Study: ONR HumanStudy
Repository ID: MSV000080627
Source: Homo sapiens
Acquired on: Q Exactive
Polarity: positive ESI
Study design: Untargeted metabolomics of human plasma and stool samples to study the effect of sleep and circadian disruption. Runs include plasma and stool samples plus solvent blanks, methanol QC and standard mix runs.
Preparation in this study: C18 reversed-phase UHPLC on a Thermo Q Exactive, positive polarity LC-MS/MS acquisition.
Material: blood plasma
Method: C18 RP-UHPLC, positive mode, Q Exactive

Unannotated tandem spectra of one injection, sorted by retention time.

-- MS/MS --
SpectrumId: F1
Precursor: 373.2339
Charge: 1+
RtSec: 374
90.9765 1000
327.2260 841
328.2350 234
373.2391 163
107.8789 39

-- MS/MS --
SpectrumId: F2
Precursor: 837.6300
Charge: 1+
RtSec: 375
184.0733 1000
86.0964 176
146.9817 167
185.0793 56
125.0011 54
184.0504 39
653.6104 18
73.0290 14
87.1004 13
654.6246 12

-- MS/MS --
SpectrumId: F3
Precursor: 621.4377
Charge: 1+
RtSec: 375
343.2210 1000
341.2108 208
344.2295 197
184.0769 76
62.9825 71

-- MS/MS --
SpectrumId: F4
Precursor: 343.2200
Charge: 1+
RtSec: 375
343.2223 1000
299.1983 99
133.0875 78
89.0602 63
90.9773 56
70.9172 55
125.9808 52
122.0102 52

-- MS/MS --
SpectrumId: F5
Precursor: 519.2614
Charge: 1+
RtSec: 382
519.2615 1000
363.1716 156
307.1082 99
251.0459 79
419.2352 69
364.1742 56
57.0705 34
475.3051 28
252.0537 27
308.1161 22
420.2447 20
490.3950 11
365.1820 8
315.1941 7
264.2713 6
184.0748 6
485.1361 5

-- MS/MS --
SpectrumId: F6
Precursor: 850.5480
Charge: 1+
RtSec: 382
146.9818 1000
184.0733 964
86.0964 489
782.5832 96
599.5120 82
95.0861 45
577.5230 45
57.0706 36
87.1005 36
125.0010 35
81.0704 32
723.5025 31
600.5127 30
71.0862 29
85.1018 26
185.0775 25
69.0703 24
141.0840 24

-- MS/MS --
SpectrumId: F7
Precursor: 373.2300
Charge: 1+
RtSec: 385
90.9765 1000
327.2263 745
328.2351 195
76.9998 26
52.9346 22

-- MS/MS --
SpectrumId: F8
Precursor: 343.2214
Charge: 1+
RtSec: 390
343.2216 1000
90.9771 77
89.0602 68
299.1982 68
57.0426 40
55.9482 38

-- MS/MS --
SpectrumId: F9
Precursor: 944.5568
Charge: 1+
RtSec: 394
146.9817 1000
86.0963 359
625.5292 109
808.5909 55
81.0702 44
95.0861 35
626.5260 35
69.0706 30
71.0735 29
109.1022 28
97.1019 27
71.0859 25
212.7865 23
79.9254 22
151.8057 22
57.0705 22

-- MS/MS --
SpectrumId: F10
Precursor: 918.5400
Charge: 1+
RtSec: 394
146.9816 1000
86.0964 387
782.5773 124
723.4971 107
599.5096 56
577.5273 53
783.5773 45
81.0702 45
71.0861 36
733.3409 35
326.3527 33
83.0861 33
109.1020 30
69.0705 30
610.1669 29
276.7295 29
95.0858 29
135.1512 24

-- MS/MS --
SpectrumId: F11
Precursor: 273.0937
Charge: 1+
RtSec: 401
273.0936 1000
150.1044 54
90.9772 12
233.0773 10
267.2516 10
190.8843 10
260.0915 9
218.1658 9
113.8926 9
81.9360 8
233.8389 8

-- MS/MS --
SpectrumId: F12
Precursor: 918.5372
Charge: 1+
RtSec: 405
146.9818 1000
86.0963 374
782.5849 119
164.9224 108
232.9091 87
599.5026 43
723.5091 41
81.0704 38
600.5150 38
135.1183 36
577.5210 34
95.0856 33
663.7696 32
69.0703 32
57.0705 31
491.4207 30
285.8008 28
216.7790 26

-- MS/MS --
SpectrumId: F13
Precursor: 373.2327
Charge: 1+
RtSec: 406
90.9765 1000
327.2267 926
373.2375 266
328.2354 189
158.9653 53
95.0244 30
60.9491 27

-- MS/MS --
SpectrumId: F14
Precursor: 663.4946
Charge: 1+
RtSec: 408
663.4950 1000
184.0750 10
337.2791 9
95.0865 9
288.0378 7
164.9215 7
646.1281 7
303.0887 7
502.0560 6
502.4403 6
97.8786 6
56.0775 5

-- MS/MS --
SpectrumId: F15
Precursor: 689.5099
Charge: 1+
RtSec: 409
689.5111 1000
164.9225 104
583.2339 83
373.2233 79
117.1087 78
338.9239 75
488.4593 72
498.6603 70
108.9841 63
81.0340 58

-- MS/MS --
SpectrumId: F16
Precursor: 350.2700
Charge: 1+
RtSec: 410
350.2668 1000
304.2600 867
305.2679 210
311.1278 124
71.0863 89
90.9774 68

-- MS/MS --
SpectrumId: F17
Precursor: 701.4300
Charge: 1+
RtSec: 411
226.9548 1000
90.9774 797
158.9638 556
294.9407 113
653.6811 59
657.5015 55
83.9205 52
112.0991 46

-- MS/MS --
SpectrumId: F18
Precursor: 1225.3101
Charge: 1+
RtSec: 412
91.0572 1000
357.0680 265
355.0692 255
73.0470 252
299.0605 251
359.0282 209
356.0771 203
167.0553 198
361.0326 171
301.0641 165
285.0139 153
287.0115 151
360.0352 145
431.0951 127
300.0672 116
286.0109 101
225.0434 73
93.0547 56

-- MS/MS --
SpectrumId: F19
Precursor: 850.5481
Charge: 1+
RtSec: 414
146.9817 1000
184.0734 714
86.0964 496
782.5817 131
599.5092 95
600.5200 84
723.5087 83
164.9218 81
81.0703 46
57.0706 44
577.5291 41
783.5790 40
95.0859 35
69.0704 35
71.0861 34
724.5116 33
125.0004 33
692.0357 29

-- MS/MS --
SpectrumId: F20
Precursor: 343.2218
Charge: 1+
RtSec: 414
343.2215 1000
90.9774 189
299.1984 106
163.0773 54
52.9302 37

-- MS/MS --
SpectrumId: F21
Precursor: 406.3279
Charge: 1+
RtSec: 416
406.3288 1000
360.3230 743
184.0738 315
361.3332 224
135.0040 78
264.2717 68
203.0675 55
254.0702 44
187.8895 41
182.8928 39
70.9881 36
97.1019 32

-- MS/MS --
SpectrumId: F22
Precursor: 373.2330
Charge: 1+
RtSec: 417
90.9765 1000
327.2262 833
328.2321 226
373.2346 214
158.9664 34
211.9816 31
334.3089 28
59.0295 27
67.0703 25

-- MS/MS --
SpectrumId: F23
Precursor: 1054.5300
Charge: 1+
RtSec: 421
146.9819 1000
91.0580 331
86.0972 294
359.0341 284
299.0653 273
355.0742 251
239.0984 208
723.5028 92
167.0578 83
142.0389 74
225.0457 73
144.1588 68
325.9695 63
88.8629 63
174.1997 56
66.9252 56
177.9940 55
69.0212 47

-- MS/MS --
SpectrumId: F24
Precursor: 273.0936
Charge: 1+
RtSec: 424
273.0936 1000
150.1045 35
90.9769 11
149.1334 9
96.9213 7

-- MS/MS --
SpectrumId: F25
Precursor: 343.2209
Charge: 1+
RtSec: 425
343.2216 1000
299.2000 232
90.9774 191
107.9673 73
89.0602 68
133.0869 52

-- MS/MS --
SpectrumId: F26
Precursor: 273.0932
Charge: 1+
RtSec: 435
273.0937 1000
146.0809 9
86.0476 8
83.8705 8

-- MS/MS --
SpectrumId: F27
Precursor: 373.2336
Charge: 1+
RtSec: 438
90.9765 1000
327.2260 915
328.2297 219
373.2370 204
158.9643 45
356.0979 29
94.0361 25
317.8132 24
134.9477 24
112.9654 23
128.8415 23

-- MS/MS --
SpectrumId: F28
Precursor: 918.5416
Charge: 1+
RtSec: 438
146.9817 1000
86.0963 376
599.5096 113
782.5812 96
723.5094 85
577.5269 52
81.0704 42
71.0862 40
600.5098 29
644.5493 29
95.0864 27
57.0705 27
551.7559 25
258.0729 24
188.0110 23
294.7171 23
84.9189 22
83.0865 21

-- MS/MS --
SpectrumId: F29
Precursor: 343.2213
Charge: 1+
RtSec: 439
343.2224 1000
299.1985 98
90.9774 97
89.0600 61
142.0143 53
96.9050 52
155.1914 46

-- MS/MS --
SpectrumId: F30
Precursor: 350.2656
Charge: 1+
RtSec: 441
304.2596 1000
305.2683 295
311.1283 146
90.9772 82
342.0707 69
235.1909 64
108.0351 60
55.0751 52

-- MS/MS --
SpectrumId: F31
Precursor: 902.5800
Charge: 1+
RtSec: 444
146.9819 1000
86.0964 406
184.0731 353
651.5343 50
636.6460 48
852.1605 47
696.9391 45
271.2285 40
131.8747 39
95.0863 38
110.1210 37
85.1132 35

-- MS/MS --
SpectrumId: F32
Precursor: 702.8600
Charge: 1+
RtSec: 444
226.9514 1000
158.9639 747
90.9765 644
184.0754 137
294.9416 112
362.9307 56
161.9613 33
615.7538 32
59.9285 24

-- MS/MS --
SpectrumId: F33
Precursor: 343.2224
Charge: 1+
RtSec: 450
343.2217 1000
299.1994 193
90.9771 157
107.9679 60
159.0834 45
119.0043 38

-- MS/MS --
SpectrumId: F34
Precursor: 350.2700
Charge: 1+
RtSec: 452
304.2605 1000
350.2656 1000
311.2026 114
305.2688 110
311.1286 107
330.9256 77
130.8704 74
137.0614 71
80.8967 62
147.9697 60

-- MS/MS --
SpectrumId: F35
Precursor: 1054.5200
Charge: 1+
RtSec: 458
146.9818 1000
86.0964 335
91.0580 108
599.5092 64
299.0643 59
782.5850 53
95.0863 41
783.5799 40
71.0863 36
83.0863 36
85.1013 36
167.0577 33
239.0993 30
73.0474 24
67.0546 23
57.0679 23
56.0744 22

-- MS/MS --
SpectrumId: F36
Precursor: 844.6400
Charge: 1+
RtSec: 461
184.0734 1000
86.0964 206
146.9817 132
185.0767 50
57.0703 35
125.0001 32
69.0701 29
71.0858 27
83.0856 21
104.1069 21
55.0546 18
60.0811 17
85.1020 17
95.0863 16
97.1021 14
785.5596 12
57.0342 12
67.0549 11
